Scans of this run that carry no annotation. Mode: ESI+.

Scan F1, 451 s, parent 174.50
strong (>30%): 105.0337 135.0446 149.0233 162.1117
medium (5-30%): 59.0487 73.0655 77.0375 84.9606 93.0673 103.0398 114.1292 115.0540 135.1019 157.0957 161.1001 163.0365 163.1166 170.0967

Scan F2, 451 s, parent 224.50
strong (>30%): 85.0272 93.0694 149.0216 165.0549 205.1571 220.1792
medium (5-30%): 77.0369 91.0521 118.0590 129.1237 146.0581 158.0270 159.0640 177.0552 188.0696 217.1058 219.1735 222.1079

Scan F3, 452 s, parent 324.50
strong (>30%): 112.8970 114.8941 133.0921 149.0208 189.1314 197.9360 279.1499 301.1429 303.0827 303.1460 305.1495 306.1448 309.1188 311.1870 317.1174 319.1790 321.1362 322.0699

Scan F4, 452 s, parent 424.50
strong (>30%): 185.1155 207.0328 295.1029 409.1834 416.2057
medium (5-30%): 103.0369 112.8959 221.0860 315.2482 385.2024 399.1803 402.2357 407.1908 410.1734 411.1873 413.2902 417.2148 421.1626

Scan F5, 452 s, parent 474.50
strong (>30%): 207.0315 341.0157 429.0854 445.1167 446.1245 455.2472 472.2735
medium (5-30%): 147.0644 221.0858 295.1012 342.0248 343.0203 369.1244 430.0864 447.1155 453.2267 456.2523 465.3328

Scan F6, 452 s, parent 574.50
strong (>30%): 112.8942 221.0850 222.0868 285.1036 298.1084 302.7433 369.1194 493.2344 551.2150 553.2394 554.2609 556.2076 558.2531 559.2927 560.2582 563.3264 570.2570 571.1645

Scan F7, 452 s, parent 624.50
strong (>30%): 355.0718 610.1808 611.1843 612.1744
medium (5-30%): 112.8953 221.0831 267.0006 281.0523 282.0570 356.0689 357.0642 371.0945 400.9870 415.0484 601.2963 613.1788 614.2029 615.3387

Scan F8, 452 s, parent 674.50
strong (>30%): 112.8937 221.0869 341.0140 355.0654 429.0890 430.0962 658.2726 668.2527
medium (5-30%): 322.7264 343.0045 357.0723 657.2178 659.3023 664.2722 665.3135 667.2945 668.3477 669.3362

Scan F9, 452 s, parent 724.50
strong (>30%): 703.3589 705.6979 706.0342 706.3678 713.3551 720.6862
medium (5-30%): 112.8943 702.3505 704.8479 706.6774 707.4460 713.3265 716.3270 718.3998 720.3328 720.3808 721.3439 722.3493

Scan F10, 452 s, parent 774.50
strong (>30%): 750.7480 758.2288 759.2118 760.2383 761.2409
medium (5-30%): 112.8958 114.8938 282.0523 429.0854 431.0883 503.1148 664.1411 735.7254 739.6531 757.7836 763.7836 765.3442 770.7765

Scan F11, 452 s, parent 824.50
strong (>30%): 355.0763 803.4427 803.9371 822.4182
medium (5-30%): 114.8954 324.1551 356.0821 596.5164 611.2692 731.5714 791.9109 800.3184 801.3895 804.9550 809.4291 810.8521 820.9446 822.9609

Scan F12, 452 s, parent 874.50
strong (>30%): 274.0966 851.3740 852.3494 855.8925 862.4567 864.3243 867.3331 868.3556 869.4113 870.9751 871.4695 871.9879
medium (5-30%): 112.8936 275.0908 734.3854 852.4326 860.6172 867.4172

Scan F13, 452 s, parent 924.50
strong (>30%): 112.8939 881.4145 903.9582 904.2229 904.4172 905.4704 906.2638 907.3922 908.2371 911.2905 911.8942 912.2349 916.1750 919.7022 920.1617 920.4882 922.0541 922.4452

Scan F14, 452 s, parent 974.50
strong (>30%): 862.8061 952.4606 952.7789 952.9271 953.1074 953.1495 953.4580 955.1561 958.0258 958.4022 959.4688 959.7722 960.8351 966.8085 967.3868 968.4879 972.5297 972.8708

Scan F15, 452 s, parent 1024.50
strong (>30%): 868.3528 1000.5012 1002.8209 1004.2972 1006.1636 1006.5436 1007.1443 1009.7152 1012.5398 1013.4681 1013.7175 1014.5090 1014.9851 1016.4756 1018.0070 1018.5079 1018.9200 1022.7286

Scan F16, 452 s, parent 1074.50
strong (>30%): 112.8968 1053.9541 1054.1940 1058.5350 1064.1858 1064.4070 1067.4685 1069.0690 1070.9913
medium (5-30%): 114.8925 894.2949 898.2353 1050.5657 1055.3197 1056.5364 1058.4749 1062.4912 1065.7804

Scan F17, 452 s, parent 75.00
strong (>30%): 59.0502
medium (5-30%): 51.0215 53.0033 60.0622 61.0305 61.0398 69.0443 72.0788
weak (<5%): 50.0144 53.0400 54.0373 55.0560 57.0528 58.0291 60.0807 67.0533 70.0665

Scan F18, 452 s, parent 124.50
strong (>30%): 58.0654 59.0489 118.0863
medium (5-30%): 55.0550 56.0512 59.0720 60.0502 65.0399 70.0652 72.0823 73.0650 77.0392 81.0709 91.0549 109.0129 114.0646 119.0891 121.0321

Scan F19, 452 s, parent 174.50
strong (>30%): 73.0638 105.0323 135.0438 149.0215 162.1107
medium (5-30%): 59.0483 77.0378 84.9584 103.0372 107.0475 114.1265 118.0842 130.0727 133.0630 157.0927 161.1062 163.0392 163.1203

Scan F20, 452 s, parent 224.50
strong (>30%): 85.0277 91.0510 93.0670 149.0227 159.0676 165.0560 188.0711 205.1601 220.1818
medium (5-30%): 118.0677 143.0810 145.1038 146.0609 203.0569 206.1615 217.1088 217.1633 219.1765

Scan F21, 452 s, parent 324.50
strong (>30%): 59.0595 112.8945 177.1102 197.9302 275.1672 281.0523 301.1404 303.1235 305.1466 315.2330 317.1205 319.1259 321.1313
medium (5-30%): 98.9824 114.8919 169.0722 309.1991 318.1076

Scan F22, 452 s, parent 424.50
strong (>30%): 385.2052 409.1815 416.2105 417.2114
medium (5-30%): 103.0391 149.0219 207.0287 221.0853 222.0817 295.1021 341.0178 399.1791 402.2377 407.1520 410.1881 411.1788 413.2551 421.1665

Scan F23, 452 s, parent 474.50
strong (>30%): 221.0851 341.0191 429.0904 431.0926 445.1164 446.1189 455.2522 472.2782
medium (5-30%): 147.0653 207.0304 281.0517 295.1043 342.0187 343.0091 369.1247 430.0951 447.1182 462.1528

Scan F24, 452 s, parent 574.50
strong (>30%): 112.8938 175.1467 207.0392 222.0840 255.1214 355.0743 457.0657 478.2961 530.2802 538.2617 558.2542 559.2659 563.3082 566.2274 567.2696 571.2860
medium (5-30%): 371.1283 385.1789

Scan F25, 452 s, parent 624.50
strong (>30%): 355.0672 610.1796 611.1789 612.1830
medium (5-30%): 221.0831 267.0008 281.0518 356.0710 357.0727 371.1198 415.0367 489.0732 601.2933 608.2767 611.2968 613.1930 614.1807 619.3303

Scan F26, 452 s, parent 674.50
strong (>30%): 112.8939 221.0872 295.0875 341.0112 342.0076 355.0714 356.0691 429.0858 430.0878 431.0883 657.2789 658.0627 658.3091 664.3522 664.8182 667.8184 668.3659 669.2680

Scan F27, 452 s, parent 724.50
strong (>30%): 112.8946 114.8883 186.0735 228.1436 274.0859 624.9086 634.9774 694.3778 703.3120 705.7267 706.0312 706.3577 706.6748 707.1793 713.0212 714.4158 715.3522 715.5762

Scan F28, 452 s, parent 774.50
strong (>30%): 758.2244 759.2184 761.2358
medium (5-30%): 112.8966 114.8955 281.0466 341.0165 459.0364 503.1212 624.4710 750.7171 755.0864 755.4451 760.2039 760.2449 761.0682 764.3677 772.2828

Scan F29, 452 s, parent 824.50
strong (>30%): 324.1473 803.4462 803.9326 804.4627 808.7061 811.3823 812.3768 816.3936 817.3797 818.8581 820.6309 822.8961
medium (5-30%): 112.8937 114.8915 804.4177 811.9060 813.4036 814.9671

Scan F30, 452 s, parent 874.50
strong (>30%): 274.0916 851.3761 852.3846 854.3469 870.9706
medium (5-30%): 292.1058 702.4030 857.8833 858.9402 859.2796 860.1906 861.3922 862.8268 864.6591 867.3315 868.3745 871.3433 871.9687

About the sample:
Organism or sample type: Homo sapiens
Mass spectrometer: TripleTOF 5600+
Material: serum
Clinical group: NASH without carcinoma
Method: SWATH positive mode
Data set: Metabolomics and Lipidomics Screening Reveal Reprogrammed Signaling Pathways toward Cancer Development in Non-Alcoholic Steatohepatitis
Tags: NASH, HCC, Cancer, Metabolomics
